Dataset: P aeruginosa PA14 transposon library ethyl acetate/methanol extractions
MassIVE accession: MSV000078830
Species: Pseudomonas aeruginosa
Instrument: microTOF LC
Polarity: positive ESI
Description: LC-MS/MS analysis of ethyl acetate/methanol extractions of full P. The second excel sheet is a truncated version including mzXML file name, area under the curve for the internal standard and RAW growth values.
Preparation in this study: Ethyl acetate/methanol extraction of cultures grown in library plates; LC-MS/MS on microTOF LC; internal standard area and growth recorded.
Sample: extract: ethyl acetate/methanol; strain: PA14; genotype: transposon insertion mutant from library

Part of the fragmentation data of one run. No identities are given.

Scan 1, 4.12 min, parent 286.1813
286.178 [100.0%]
198.090 [50.4%]
159.068 [22.9%]
184.072 [22.8%]
162.056 [19.6%]
270.182 [13.5%]
175.060 [12.8%]
158.063 [11.9%]
185.081 [10.3%]
212.101 [9.4%]
172.076 [9.3%]
188.066 [8.8%]
202.085 [7.6%]
186.083 [6.7%]

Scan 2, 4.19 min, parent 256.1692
175.063 [100.0%]
186.056 [96.5%]
256.172 [57.1%]
159.067 [48.0%]
184.072 [40.2%]
185.078 [39.0%]
172.072 [36.4%]
147.067 [25.7%]
188.072 [23.2%]
146.062 [20.9%]
158.060 [16.2%]
176.068 [9.6%]
187.054 [9.4%]
169.078 [8.8%]

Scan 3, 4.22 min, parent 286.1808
286.179 [100.0%]
198.092 [40.6%]
184.074 [37.0%]
159.065 [28.1%]
175.061 [15.4%]
162.053 [12.1%]
158.062 [10.8%]
188.068 [10.1%]
172.075 [9.8%]
199.097 [9.6%]
160.073 [9.4%]
186.083 [9.2%]
185.084 [8.3%]
202.088 [6.9%]

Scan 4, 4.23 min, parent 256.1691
186.056 [100.0%]
159.066 [68.9%]
256.169 [63.4%]
184.073 [39.7%]
172.076 [37.2%]
175.060 [33.2%]
185.080 [25.7%]
188.071 [11.7%]
200.065 [10.9%]
160.070 [9.8%]
202.088 [7.9%]
147.053 [5.9%]
156.077 [5.9%]
158.059 [5.8%]

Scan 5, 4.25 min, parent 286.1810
286.178 [100.0%]
184.074 [58.8%]
198.088 [49.1%]
159.066 [35.7%]
172.071 [20.7%]
158.059 [20.6%]
183.066 [17.5%]
185.080 [14.2%]
175.061 [12.8%]
240.137 [11.5%]
174.052 [10.6%]
199.093 [10.3%]
212.104 [9.6%]
160.071 [8.7%]

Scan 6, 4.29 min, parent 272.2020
272.201 [100.0%]
159.067 [48.6%]
270.185 [40.6%]
184.075 [35.8%]
172.075 [24.7%]
185.081 [18.0%]
186.087 [6.9%]
168.079 [4.8%]
160.071 [4.7%]
173.080 [4.6%]
198.090 [3.4%]
158.058 [1.9%]
175.062 [1.8%]
130.064 [1.8%]

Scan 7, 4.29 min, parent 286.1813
286.179 [100.0%]
198.091 [54.8%]
184.076 [47.8%]
159.066 [40.3%]
183.066 [18.7%]
172.075 [17.7%]
185.079 [14.2%]
175.061 [14.0%]
158.059 [13.7%]
186.079 [11.6%]
212.103 [10.5%]
284.198 [8.3%]
162.054 [8.0%]
240.136 [7.9%]

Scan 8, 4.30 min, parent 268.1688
184.075 [100.0%]
185.082 [44.9%]
159.067 [34.1%]
172.074 [16.7%]
168.079 [11.5%]
186.089 [11.0%]
198.089 [8.2%]
173.083 [3.2%]
199.099 [3.2%]
183.066 [2.4%]
170.058 [2.2%]

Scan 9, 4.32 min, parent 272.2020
272.201 [100.0%]
159.067 [48.3%]
270.185 [40.0%]
184.075 [35.4%]
172.075 [21.8%]
185.081 [16.8%]
186.088 [7.4%]
173.079 [4.8%]
160.071 [4.6%]
198.091 [3.6%]
168.080 [3.0%]
175.062 [2.1%]
130.063 [1.2%]
200.106 [1.0%]

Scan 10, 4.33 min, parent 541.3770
270.184 [100.0%]
272.200 [93.8%]
271.188 [26.4%]
273.199 [15.1%]
286.181 [12.0%]
335.345 [4.0%]
256.036 [3.3%]
401.159 [3.0%]
168.084 [2.9%]
159.069 [2.7%]
269.163 [2.7%]
258.146 [2.6%]
411.234 [2.6%]
274.164 [2.4%]

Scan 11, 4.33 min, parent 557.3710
270.184 [100.0%]
272.200 [99.5%]
286.175 [95.2%]
284.197 [51.7%]
287.185 [26.7%]
288.198 [26.2%]
271.188 [13.3%]
289.196 [11.9%]
140.065 [11.4%]
185.079 [10.2%]
273.200 [9.3%]
380.186 [8.8%]
136.073 [6.9%]
198.086 [6.4%]

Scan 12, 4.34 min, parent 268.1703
184.075 [100.0%]
185.082 [43.6%]
159.066 [27.6%]
172.073 [19.4%]
168.079 [12.8%]
198.089 [8.4%]
186.089 [8.0%]
183.067 [3.1%]
160.070 [3.0%]
158.056 [2.8%]
173.083 [2.4%]
199.096 [2.1%]

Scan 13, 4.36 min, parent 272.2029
272.202 [100.0%]
159.068 [46.2%]
270.186 [40.4%]
184.075 [33.7%]
172.075 [23.3%]
185.082 [16.9%]
186.088 [7.8%]
160.070 [4.8%]
173.079 [3.7%]
168.079 [3.3%]
198.090 [2.7%]
158.059 [1.4%]
130.064 [1.3%]
187.092 [0.9%]

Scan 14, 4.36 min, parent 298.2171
159.067 [100.0%]
298.216 [83.2%]
172.074 [68.6%]
184.076 [33.4%]
296.202 [22.9%]
173.086 [14.8%]
158.063 [13.1%]
160.079 [12.3%]
188.068 [9.3%]
210.094 [9.3%]
201.108 [9.0%]
145.057 [8.8%]
156.084 [8.8%]
197.079 [8.3%]

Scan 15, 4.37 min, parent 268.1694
184.076 [100.0%]
185.083 [41.5%]
159.066 [20.6%]
172.074 [15.7%]
186.089 [12.7%]
168.080 [12.1%]
198.091 [7.9%]
183.068 [2.5%]
173.083 [2.1%]
170.059 [2.0%]

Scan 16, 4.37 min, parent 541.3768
270.184 [100.0%]
272.199 [93.4%]
271.185 [23.3%]
273.203 [15.8%]
284.197 [2.6%]
186.098 [2.3%]
372.827 [2.1%]

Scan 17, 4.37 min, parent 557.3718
272.198 [100.0%]
270.186 [77.7%]
286.181 [49.1%]
288.193 [38.3%]
273.203 [30.8%]
271.187 [22.7%]
289.194 [14.6%]
284.197 [11.6%]
158.057 [10.1%]
235.084 [9.7%]
172.081 [7.5%]
200.061 [7.3%]
316.078 [7.1%]
287.190 [6.1%]

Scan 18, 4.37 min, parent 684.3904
270.184 [100.0%]
272.199 [64.6%]
273.202 [15.0%]
271.184 [10.8%]
437.189 [6.4%]
274.205 [3.1%]
185.071 [2.5%]
271.832 [2.5%]
308.016 [2.5%]
186.095 [2.3%]
357.143 [2.3%]
438.213 [2.0%]
454.168 [2.0%]

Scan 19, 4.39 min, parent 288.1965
288.195 [100.0%]
159.066 [42.9%]
286.180 [32.9%]
198.089 [16.2%]
172.074 [15.6%]
184.074 [15.4%]
186.086 [15.2%]
175.060 [13.7%]
162.053 [10.9%]
185.080 [6.3%]
158.061 [6.2%]
160.070 [6.0%]
183.066 [5.7%]
188.070 [4.6%]

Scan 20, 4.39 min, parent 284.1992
198.089 [100.0%]
184.074 [57.7%]
159.065 [54.5%]
284.200 [54.1%]
158.056 [31.8%]
186.057 [30.7%]
175.060 [26.9%]
185.079 [22.9%]
172.073 [21.4%]
146.058 [20.4%]
162.055 [20.2%]
183.068 [20.0%]
160.073 [19.1%]
226.123 [16.7%]

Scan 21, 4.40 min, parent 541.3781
270.183 [100.0%]
272.199 [96.1%]
273.202 [18.0%]
271.189 [12.5%]
185.086 [4.8%]
286.179 [2.1%]
308.072 [2.0%]

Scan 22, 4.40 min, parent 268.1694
184.075 [100.0%]
185.082 [43.6%]
159.067 [39.2%]
172.074 [20.8%]
186.089 [14.2%]
198.091 [10.3%]
168.079 [8.9%]
173.081 [3.6%]
160.070 [3.6%]
158.058 [2.7%]

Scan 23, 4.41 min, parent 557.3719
270.185 [100.0%]
272.199 [97.0%]
286.180 [75.2%]
288.194 [48.8%]
271.189 [23.6%]
273.200 [21.4%]
284.198 [14.3%]
289.203 [13.9%]
287.183 [10.1%]
159.067 [9.0%]
353.922 [7.7%]
174.045 [6.9%]
275.199 [6.6%]
162.051 [6.4%]

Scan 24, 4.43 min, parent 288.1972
288.195 [100.0%]
159.067 [38.6%]
286.180 [34.6%]
198.089 [17.5%]
172.074 [14.7%]
184.073 [13.8%]
162.053 [12.4%]
186.087 [10.6%]
175.061 [9.4%]
158.059 [7.2%]
183.066 [5.3%]
160.070 [3.9%]
185.080 [3.3%]
199.096 [3.1%]

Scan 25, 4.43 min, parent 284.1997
198.090 [100.0%]
184.072 [72.9%]
159.065 [47.9%]
183.068 [29.4%]
172.075 [28.0%]
284.200 [27.2%]
186.058 [23.2%]
185.080 [18.9%]
162.053 [18.6%]
158.058 [17.3%]
175.061 [16.5%]
146.059 [15.5%]
226.121 [15.3%]
212.107 [14.7%]

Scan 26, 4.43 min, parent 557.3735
272.198 [100.0%]
270.183 [91.9%]
288.194 [73.1%]
286.177 [66.7%]
271.185 [21.9%]
287.179 [14.8%]
273.200 [12.9%]
289.194 [9.0%]
284.200 [7.7%]
290.207 [5.0%]
439.762 [5.0%]
354.018 [3.8%]
504.890 [3.8%]
280.128 [3.6%]

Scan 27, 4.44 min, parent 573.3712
288.195 [100.0%]
286.179 [67.1%]
287.186 [17.9%]
289.201 [17.1%]
298.217 [6.6%]
284.202 [5.8%]
269.167 [5.6%]
308.150 [5.5%]
272.209 [5.1%]
404.706 [5.0%]
510.376 [4.8%]
300.191 [4.2%]
132.036 [4.0%]
159.072 [4.0%]

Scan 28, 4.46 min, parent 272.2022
272.201 [100.0%]
159.067 [39.6%]
270.186 [33.4%]
184.075 [31.5%]
172.075 [23.6%]
185.080 [14.6%]
186.087 [6.3%]
160.070 [4.8%]
173.080 [4.4%]
175.061 [3.8%]
168.080 [3.5%]
198.090 [2.1%]
158.059 [1.4%]
146.058 [1.2%]

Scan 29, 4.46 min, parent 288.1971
288.196 [100.0%]
159.067 [32.3%]
286.180 [22.1%]
198.090 [14.8%]
172.074 [11.7%]
184.074 [10.8%]
186.087 [10.7%]
175.062 [8.4%]
162.054 [8.0%]
158.059 [5.4%]
160.069 [5.4%]
185.081 [3.5%]
146.058 [3.1%]
176.066 [3.1%]

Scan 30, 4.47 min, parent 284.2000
198.089 [100.0%]
184.074 [74.4%]
159.066 [67.1%]
284.201 [33.1%]
172.074 [31.4%]
175.061 [29.0%]
183.067 [28.7%]
186.058 [28.3%]
158.059 [20.3%]
212.103 [18.5%]
160.074 [18.4%]
162.053 [18.2%]
185.082 [18.1%]
146.057 [16.8%]

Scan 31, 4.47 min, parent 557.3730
272.200 [100.0%]
270.184 [97.5%]
286.178 [95.1%]
288.192 [58.5%]
271.186 [28.8%]
273.203 [28.2%]
287.178 [20.6%]
284.197 [11.5%]
289.196 [10.7%]
341.172 [6.4%]
225.135 [6.0%]
430.244 [5.8%]
159.067 [5.5%]
274.172 [5.1%]

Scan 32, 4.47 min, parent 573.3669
286.178 [100.0%]
288.194 [98.2%]
287.181 [21.5%]
289.197 [19.7%]
284.197 [14.2%]
272.199 [9.6%]
298.209 [9.6%]
452.092 [7.1%]
299.220 [6.9%]
357.143 [6.7%]
159.066 [4.9%]
217.756 [4.5%]
290.207 [4.5%]
200.097 [4.3%]

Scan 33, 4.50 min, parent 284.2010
284.199 [100.0%]
184.074 [82.0%]
198.089 [75.5%]
159.066 [67.9%]
172.075 [35.2%]
160.073 [33.8%]
185.080 [30.7%]
186.059 [29.0%]
175.061 [28.5%]
158.060 [22.6%]
240.136 [21.9%]
162.055 [17.6%]
183.066 [17.5%]
188.070 [13.6%]

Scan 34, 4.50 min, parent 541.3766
270.184 [100.0%]
272.200 [74.5%]
271.189 [20.5%]
273.203 [13.1%]
185.084 [2.5%]

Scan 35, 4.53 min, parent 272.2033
272.201 [100.0%]
159.068 [54.6%]
270.186 [43.4%]
184.075 [39.9%]
172.075 [30.2%]
185.081 [17.1%]
186.087 [7.0%]
173.080 [6.1%]
160.071 [5.2%]
168.079 [3.9%]
198.091 [2.0%]
158.059 [1.4%]

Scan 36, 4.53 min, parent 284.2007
284.199 [100.0%]
198.090 [94.8%]
159.066 [78.2%]
184.073 [74.3%]
186.056 [56.8%]
172.074 [35.6%]
158.058 [22.4%]
175.062 [21.6%]
183.066 [21.6%]
146.060 [21.4%]
160.074 [18.8%]
212.103 [14.9%]
185.082 [13.7%]
200.078 [12.4%]

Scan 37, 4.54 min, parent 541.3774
272.200 [100.0%]
270.185 [76.7%]
271.188 [18.0%]
273.202 [13.6%]

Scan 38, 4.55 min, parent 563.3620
273.205 [100.0%]
272.200 [63.0%]
288.197 [42.7%]
294.181 [21.8%]
289.200 [19.1%]
293.171 [14.6%]
274.211 [14.0%]
263.908 [13.1%]
488.453 [11.0%]
298.216 [9.9%]
158.057 [8.7%]
290.199 [7.5%]
229.150 [6.6%]
270.189 [6.6%]

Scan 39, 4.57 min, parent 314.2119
314.209 [100.0%]
159.067 [55.8%]
184.072 [39.3%]
172.072 [34.4%]
158.059 [32.9%]
225.040 [29.7%]
160.073 [27.0%]
185.077 [23.1%]
174.054 [22.1%]
312.197 [21.1%]
175.062 [20.6%]
130.064 [19.9%]
162.055 [19.9%]
163.056 [19.7%]

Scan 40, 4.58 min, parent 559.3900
272.199 [100.0%]
288.194 [65.7%]
270.182 [23.8%]
273.203 [15.1%]
289.198 [12.2%]
298.214 [6.2%]
271.188 [3.5%]
287.202 [3.3%]
172.066 [3.0%]
285.196 [2.9%]
500.144 [2.6%]
284.185 [2.5%]
286.207 [2.1%]
201.117 [2.1%]

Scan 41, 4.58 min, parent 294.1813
159.067 [100.0%]
183.065 [35.8%]
184.077 [33.7%]
172.074 [27.9%]
210.086 [26.6%]
173.087 [15.6%]
196.074 [14.8%]
198.088 [11.0%]
186.086 [9.8%]
224.103 [9.8%]
160.072 [9.4%]
199.093 [9.1%]
209.083 [7.7%]
95.086 [7.1%]

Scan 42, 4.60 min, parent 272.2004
272.198 [100.0%]
159.065 [31.9%]
172.074 [24.8%]
270.183 [22.9%]
184.074 [19.6%]
185.080 [8.2%]
160.071 [4.3%]
186.062 [4.1%]
175.062 [3.9%]
173.083 [3.0%]
198.090 [2.9%]
130.064 [2.3%]
146.060 [1.9%]
147.064 [1.6%]

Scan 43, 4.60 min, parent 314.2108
314.209 [100.0%]
159.067 [71.8%]
184.075 [63.7%]
198.089 [29.4%]
175.058 [26.4%]
172.070 [26.0%]
186.087 [25.6%]
162.051 [17.7%]
196.071 [17.0%]
183.068 [16.3%]
224.101 [16.1%]
176.066 [14.5%]
225.046 [14.5%]
210.087 [14.2%]

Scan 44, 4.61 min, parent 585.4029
298.213 [100.0%]
288.193 [31.1%]
299.212 [14.6%]
296.198 [13.2%]
297.194 [5.9%]
300.199 [5.5%]
159.060 [4.3%]
418.986 [3.0%]
272.193 [2.5%]
298.818 [2.5%]
334.726 [2.5%]
227.118 [2.4%]
289.191 [2.3%]
291.202 [2.3%]

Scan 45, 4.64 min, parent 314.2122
314.210 [100.0%]
159.067 [52.5%]
172.074 [45.6%]
184.077 [36.0%]
158.058 [18.4%]
175.065 [15.2%]
296.197 [14.1%]
198.087 [11.7%]
160.076 [11.2%]
312.195 [9.0%]
188.070 [8.7%]
183.069 [8.1%]
216.101 [7.5%]
173.079 [7.5%]

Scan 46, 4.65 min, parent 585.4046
298.216 [100.0%]
288.195 [42.8%]
299.221 [21.5%]
289.201 [10.9%]
296.199 [8.6%]
300.215 [4.4%]
346.159 [3.1%]
175.022 [2.9%]
209.151 [2.9%]
358.180 [2.8%]
314.211 [2.7%]
172.075 [2.6%]
285.208 [2.6%]
159.064 [2.3%]

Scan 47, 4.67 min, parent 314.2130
314.211 [100.0%]
159.066 [47.0%]
172.074 [39.6%]
184.073 [23.2%]
175.064 [15.0%]
160.072 [14.7%]
162.056 [13.9%]
158.058 [12.6%]
183.066 [12.3%]
296.202 [12.2%]
198.093 [12.0%]
188.068 [10.9%]
216.103 [7.7%]
212.107 [7.3%]

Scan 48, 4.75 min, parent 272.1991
272.200 [100.0%]
270.186 [55.0%]
159.067 [41.0%]
184.073 [33.7%]
185.082 [26.3%]
172.071 [22.8%]
186.088 [14.7%]
198.083 [11.9%]
175.060 [10.6%]
160.067 [10.4%]
189.081 [6.4%]
145.050 [5.7%]
173.079 [5.5%]
174.104 [5.5%]

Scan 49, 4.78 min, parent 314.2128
314.212 [100.0%]
159.066 [35.9%]
172.076 [28.8%]
184.074 [23.7%]
175.062 [21.8%]
160.072 [13.9%]
176.068 [9.2%]
188.070 [8.9%]
158.061 [8.8%]
198.088 [8.6%]
186.083 [8.3%]
296.203 [8.0%]
162.055 [7.7%]
146.057 [7.6%]

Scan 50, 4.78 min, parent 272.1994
272.200 [100.0%]
184.074 [53.9%]
270.188 [42.2%]
159.065 [39.6%]
172.073 [23.6%]
185.079 [16.4%]
160.072 [14.1%]
158.066 [12.1%]
130.074 [9.7%]
168.081 [8.1%]
175.064 [7.1%]
203.084 [6.9%]
186.087 [5.7%]
131.013 [5.5%]

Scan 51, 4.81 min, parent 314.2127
314.210 [100.0%]
172.075 [30.8%]
159.065 [29.5%]
184.077 [13.6%]
175.061 [12.2%]
296.198 [10.2%]
160.071 [9.1%]
188.069 [8.8%]
146.058 [8.6%]
183.065 [7.0%]
176.069 [6.8%]
158.060 [6.6%]
198.092 [6.1%]
202.083 [5.7%]

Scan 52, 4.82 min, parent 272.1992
272.198 [100.0%]
159.066 [32.9%]
270.182 [28.7%]
184.074 [27.5%]
172.072 [19.3%]
185.081 [13.0%]
186.055 [10.1%]
168.080 [9.1%]
162.049 [6.8%]
188.076 [6.2%]
214.121 [5.9%]
144.077 [5.2%]
193.099 [5.2%]
201.968 [4.9%]

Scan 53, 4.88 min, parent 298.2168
298.217 [100.0%]
159.066 [39.3%]
172.074 [34.6%]
184.072 [13.6%]
160.068 [12.9%]
185.081 [12.3%]
173.078 [10.1%]
296.198 [8.5%]
186.092 [7.7%]
210.089 [5.8%]
198.088 [5.6%]
183.066 [3.6%]
211.098 [2.9%]
175.064 [2.7%]

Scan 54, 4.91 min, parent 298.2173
298.216 [100.0%]
184.076 [26.9%]
159.068 [19.2%]
172.074 [16.0%]
185.083 [14.3%]
186.091 [5.8%]
173.081 [5.7%]
296.203 [5.6%]
168.079 [5.5%]
210.089 [5.3%]
196.074 [4.4%]
212.109 [3.3%]
158.057 [2.7%]
160.070 [2.2%]

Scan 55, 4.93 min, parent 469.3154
235.167 [100.0%]
153.122 [22.5%]
236.166 [14.1%]
179.136 [10.7%]
83.050 [9.3%]
107.081 [9.3%]
111.049 [9.3%]
129.058 [9.3%]
154.124 [9.0%]
237.151 [8.4%]
314.211 [7.6%]
171.131 [7.0%]
81.070 [5.9%]
374.035 [5.9%]

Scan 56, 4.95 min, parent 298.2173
298.216 [100.0%]
184.075 [32.7%]
159.066 [19.1%]
185.081 [16.8%]
172.074 [15.9%]
186.089 [6.4%]
296.201 [4.4%]
198.090 [4.2%]
173.080 [4.0%]
168.080 [3.5%]
196.072 [2.6%]
160.071 [2.0%]
211.096 [2.0%]
200.098 [1.5%]

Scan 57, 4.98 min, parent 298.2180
298.216 [100.0%]
184.075 [38.5%]
159.067 [33.8%]
172.076 [22.9%]
185.082 [16.4%]
186.089 [6.2%]
198.089 [4.1%]
168.081 [3.3%]
173.080 [2.6%]
160.070 [2.6%]
199.096 [2.3%]
296.200 [2.0%]
158.059 [1.8%]
210.089 [1.5%]

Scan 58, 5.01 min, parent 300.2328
300.231 [100.0%]
298.216 [47.7%]
159.066 [26.2%]
172.075 [21.3%]
184.074 [19.4%]
185.080 [12.1%]
186.088 [5.6%]
173.080 [3.8%]
160.071 [3.6%]
198.091 [2.6%]
168.081 [1.6%]
214.121 [1.4%]
199.095 [1.2%]

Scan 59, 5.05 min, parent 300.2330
300.233 [100.0%]
298.217 [56.6%]
159.068 [26.0%]
184.076 [22.7%]
172.075 [20.8%]
185.082 [13.4%]
173.082 [3.6%]
186.087 [3.3%]
160.072 [2.9%]
168.079 [2.7%]
198.089 [1.6%]
158.058 [1.4%]

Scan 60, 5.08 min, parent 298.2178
298.216 [100.0%]
184.076 [41.7%]
159.067 [33.8%]
172.074 [23.6%]
185.082 [21.4%]
186.089 [9.6%]
168.079 [4.6%]
173.081 [4.2%]
198.089 [3.5%]
160.072 [2.7%]
158.057 [1.8%]
199.098 [1.5%]
214.122 [1.3%]
228.131 [1.1%]

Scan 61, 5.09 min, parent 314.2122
314.212 [100.0%]
175.062 [30.9%]
159.067 [30.7%]
188.068 [18.3%]
146.059 [14.0%]
312.224 [13.9%]
174.053 [10.9%]
172.073 [10.8%]
184.074 [10.7%]
198.089 [9.6%]
176.067 [7.7%]
162.051 [6.8%]
186.084 [6.4%]
189.075 [4.6%]

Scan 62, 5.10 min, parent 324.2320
324.231 [100.0%]
184.071 [41.2%]
198.087 [38.6%]
172.076 [34.7%]
185.087 [21.0%]
159.067 [18.9%]
186.090 [17.4%]
199.092 [15.6%]
190.031 [13.7%]
182.094 [11.5%]
170.056 [10.6%]
178.034 [9.1%]
173.077 [8.9%]
226.126 [8.2%]

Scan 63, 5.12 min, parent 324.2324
324.231 [100.0%]
172.075 [47.4%]
184.073 [27.1%]
198.089 [25.8%]
159.065 [16.5%]
185.082 [15.6%]
199.097 [14.7%]
183.067 [11.0%]
160.076 [9.7%]
186.084 [7.2%]
256.159 [6.5%]
178.029 [5.9%]
173.090 [5.0%]
182.114 [4.2%]

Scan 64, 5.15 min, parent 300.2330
300.234 [100.0%]
159.068 [22.9%]
298.217 [15.6%]
172.076 [12.2%]
184.076 [7.6%]
185.082 [3.5%]
173.082 [3.3%]
160.071 [3.3%]
186.089 [2.8%]
145.052 [0.8%]

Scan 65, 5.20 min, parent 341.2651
159.065 [100.0%]
184.074 [40.9%]
198.092 [33.4%]
172.073 [28.2%]
186.089 [25.7%]
183.063 [23.0%]
200.107 [17.8%]
160.072 [15.6%]
228.134 [14.9%]
173.086 [14.5%]
196.076 [14.1%]
216.104 [13.8%]
114.961 [13.0%]
171.058 [12.6%]

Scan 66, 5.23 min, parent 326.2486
326.247 [100.0%]
324.233 [48.0%]
172.074 [38.0%]
159.066 [23.1%]
184.075 [19.6%]
198.091 [17.5%]
173.082 [7.6%]
185.079 [6.1%]
183.067 [6.0%]
186.091 [5.6%]
199.094 [4.6%]
160.071 [3.9%]
212.104 [2.4%]
200.104 [2.3%]

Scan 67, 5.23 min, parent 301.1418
172.075 [100.0%]
175.059 [86.9%]
159.064 [85.2%]
160.075 [64.3%]
186.088 [46.9%]
298.218 [40.9%]
299.231 [32.2%]
224.056 [29.6%]
173.084 [28.7%]
202.086 [27.8%]
188.066 [27.0%]
212.241 [27.0%]
225.068 [27.0%]
297.293 [27.0%]

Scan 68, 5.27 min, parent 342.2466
342.242 [100.0%]
172.076 [49.4%]
159.067 [32.2%]
173.077 [23.1%]
176.070 [22.8%]
340.226 [21.4%]
175.054 [19.5%]
184.073 [19.2%]
158.060 [13.5%]
198.098 [13.2%]
230.117 [11.0%]
197.088 [10.7%]
244.132 [10.7%]
324.238 [10.7%]

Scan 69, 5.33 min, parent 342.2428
342.243 [100.0%]
159.065 [29.0%]
160.073 [16.3%]
340.227 [15.1%]
184.073 [14.5%]
172.078 [13.9%]
158.058 [10.8%]
324.236 [10.7%]
244.132 [8.1%]
175.059 [7.3%]
196.077 [7.0%]
200.106 [7.0%]
174.045 [6.8%]
162.056 [5.3%]

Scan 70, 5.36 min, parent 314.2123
314.210 [100.0%]
175.061 [59.2%]
312.223 [50.3%]
188.070 [48.0%]
184.076 [43.7%]
186.057 [29.9%]
189.072 [23.0%]
214.093 [21.8%]
172.073 [18.1%]
147.066 [16.1%]
160.075 [15.2%]
159.066 [14.9%]
170.095 [14.9%]
146.061 [13.8%]

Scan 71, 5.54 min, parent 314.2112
314.207 [100.0%]
175.062 [28.8%]
186.056 [26.8%]
174.053 [18.7%]
188.071 [16.2%]
146.057 [14.1%]
200.070 [14.1%]
272.139 [12.1%]
201.072 [11.1%]
179.067 [10.9%]
169.094 [8.3%]
176.065 [8.3%]
132.044 [8.1%]
159.064 [8.1%]

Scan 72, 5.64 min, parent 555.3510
357.184 [100.0%]
409.289 [94.7%]
211.129 [54.3%]
239.156 [35.8%]
553.335 [33.7%]
383.200 [28.0%]
407.273 [24.3%]
410.308 [19.3%]
314.102 [17.3%]
408.277 [13.6%]
465.254 [13.6%]
237.143 [13.2%]
221.154 [12.8%]
187.054 [12.4%]

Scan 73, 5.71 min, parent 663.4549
495.262 [100.0%]
551.326 [81.5%]
439.203 [75.4%]
383.139 [25.9%]
607.397 [25.5%]
496.264 [16.2%]
553.325 [14.3%]
552.324 [11.2%]
363.168 [8.4%]
327.085 [8.2%]
440.203 [6.3%]
475.288 [6.3%]
251.052 [5.8%]
663.463 [5.6%]

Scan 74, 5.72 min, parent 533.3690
181.158 [100.0%]
153.127 [88.0%]
163.146 [60.3%]
135.116 [58.1%]
199.168 [48.5%]
171.136 [33.1%]
164.149 [15.4%]
154.132 [12.1%]
182.164 [11.2%]
97.073 [9.6%]
139.145 [7.5%]
121.103 [7.4%]
125.097 [7.4%]
111.114 [6.5%]

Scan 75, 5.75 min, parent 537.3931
153.127 [100.0%]
163.149 [63.4%]
181.159 [53.8%]
537.390 [46.5%]
199.165 [45.5%]
154.131 [38.8%]
164.150 [36.0%]
172.136 [30.6%]
171.136 [30.2%]
340.320 [27.4%]
200.173 [23.3%]
182.166 [22.9%]
136.123 [22.6%]
135.112 [19.4%]

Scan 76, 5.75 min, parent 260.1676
260.169 [100.0%]
175.062 [34.0%]
244.167 [17.9%]
258.139 [16.1%]
146.054 [13.5%]
147.060 [11.3%]
186.056 [7.8%]
190.073 [7.6%]
188.066 [6.5%]
119.070 [6.3%]
174.062 [5.0%]
189.072 [4.8%]
245.179 [4.1%]

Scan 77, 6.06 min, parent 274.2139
274.214 [100.0%]
258.185 [61.1%]
272.196 [43.0%]
259.190 [27.2%]
175.062 [12.7%]
164.060 [10.1%]
172.075 [9.3%]
188.075 [8.6%]
159.061 [7.8%]
160.076 [7.3%]
147.069 [7.0%]
230.156 [6.7%]
184.075 [6.0%]
190.091 [6.0%]

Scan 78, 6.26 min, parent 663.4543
495.263 [100.0%]
551.326 [66.5%]
439.200 [64.6%]
383.139 [43.9%]
607.390 [29.0%]
496.266 [23.3%]
440.204 [22.2%]
552.331 [16.5%]
608.396 [16.1%]
384.137 [8.9%]
327.079 [8.0%]
251.044 [4.7%]
497.269 [4.5%]
663.457 [3.4%]

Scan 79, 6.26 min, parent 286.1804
186.054 [100.0%]
175.062 [51.9%]
188.068 [39.3%]
146.058 [33.1%]
187.053 [22.2%]
202.077 [20.9%]
200.066 [20.5%]
199.089 [17.6%]
240.135 [16.7%]
119.077 [15.5%]
190.100 [15.5%]
201.072 [14.6%]
162.057 [14.2%]
174.048 [13.8%]

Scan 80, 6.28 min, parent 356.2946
356.291 [100.0%]
172.073 [17.6%]
173.080 [10.8%]
159.061 [10.5%]
162.049 [7.6%]
227.177 [7.3%]
184.075 [7.1%]
185.084 [6.3%]
338.352 [6.3%]
354.277 [4.7%]

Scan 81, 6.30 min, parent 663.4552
495.263 [100.0%]
551.325 [61.5%]
439.200 [44.2%]
383.139 [33.2%]
607.391 [30.1%]
552.326 [27.8%]
496.270 [19.9%]
327.077 [12.5%]
440.203 [12.5%]
384.139 [10.0%]
608.389 [6.8%]
553.327 [5.0%]
609.399 [4.5%]
663.449 [4.5%]

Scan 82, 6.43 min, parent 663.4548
495.266 [100.0%]
551.331 [84.8%]
439.202 [72.7%]
383.138 [36.3%]
607.389 [29.6%]
496.269 [23.4%]
552.329 [19.1%]
327.077 [17.0%]
608.392 [12.7%]
440.205 [10.1%]
384.145 [6.6%]
553.334 [6.4%]
251.044 [4.9%]
497.266 [3.6%]

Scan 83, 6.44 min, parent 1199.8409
537.394 [100.0%]
538.397 [27.1%]
685.435 [11.4%]
539.400 [7.4%]
686.443 [6.7%]

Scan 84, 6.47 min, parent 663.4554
495.266 [100.0%]
551.327 [82.0%]
439.201 [56.0%]
383.137 [43.0%]
607.391 [38.3%]
496.268 [29.1%]
552.329 [25.1%]
440.206 [17.5%]
327.076 [12.7%]
608.393 [11.5%]
384.143 [9.2%]
497.267 [5.4%]
553.335 [5.1%]
663.457 [3.2%]

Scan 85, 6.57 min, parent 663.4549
495.262 [100.0%]
439.201 [74.2%]
551.325 [66.1%]
383.136 [42.3%]
607.385 [38.6%]
496.265 [32.2%]
552.331 [31.7%]
440.201 [16.3%]
608.392 [12.3%]
327.075 [11.9%]
497.266 [6.3%]
384.146 [6.3%]
307.106 [6.3%]
663.453 [6.2%]

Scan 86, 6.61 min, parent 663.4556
495.260 [100.0%]
551.325 [86.5%]
439.198 [74.4%]
383.136 [40.3%]
607.386 [38.4%]
496.266 [32.6%]
552.330 [24.7%]
440.198 [10.6%]
608.394 [9.5%]
384.138 [8.2%]
327.075 [7.7%]
663.452 [4.5%]
328.081 [4.5%]
307.112 [4.4%]

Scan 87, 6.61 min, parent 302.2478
302.243 [100.0%]
286.209 [47.9%]
212.230 [27.3%]
287.219 [13.0%]
272.204 [12.8%]
208.064 [11.2%]
244.131 [8.6%]
245.188 [8.3%]
148.105 [8.1%]
145.042 [7.6%]
216.130 [6.2%]
230.150 [5.7%]

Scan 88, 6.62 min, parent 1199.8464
537.392 [100.0%]
538.393 [30.3%]
685.430 [15.2%]
539.391 [7.5%]
686.436 [4.0%]
540.390 [2.1%]

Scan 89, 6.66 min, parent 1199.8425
537.394 [100.0%]
538.397 [29.9%]
685.434 [14.7%]
539.395 [7.0%]
686.439 [4.8%]

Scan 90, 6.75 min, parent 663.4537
495.264 [100.0%]
551.329 [80.0%]
439.201 [59.1%]
383.140 [27.5%]
607.386 [25.8%]
496.266 [23.4%]
552.333 [22.8%]
608.396 [11.4%]
440.198 [9.5%]
384.139 [8.4%]
327.072 [5.6%]
663.455 [5.1%]
553.332 [4.6%]
441.205 [3.2%]

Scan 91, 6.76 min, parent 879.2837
471.103 [100.0%]
473.105 [42.0%]
217.098 [22.0%]
472.113 [19.2%]
116.054 [10.6%]
172.114 [10.0%]
159.125 [7.8%]
475.093 [7.8%]
537.404 [6.9%]
216.070 [5.9%]
407.070 [4.9%]
474.105 [4.9%]
185.062 [4.7%]
495.467 [4.3%]
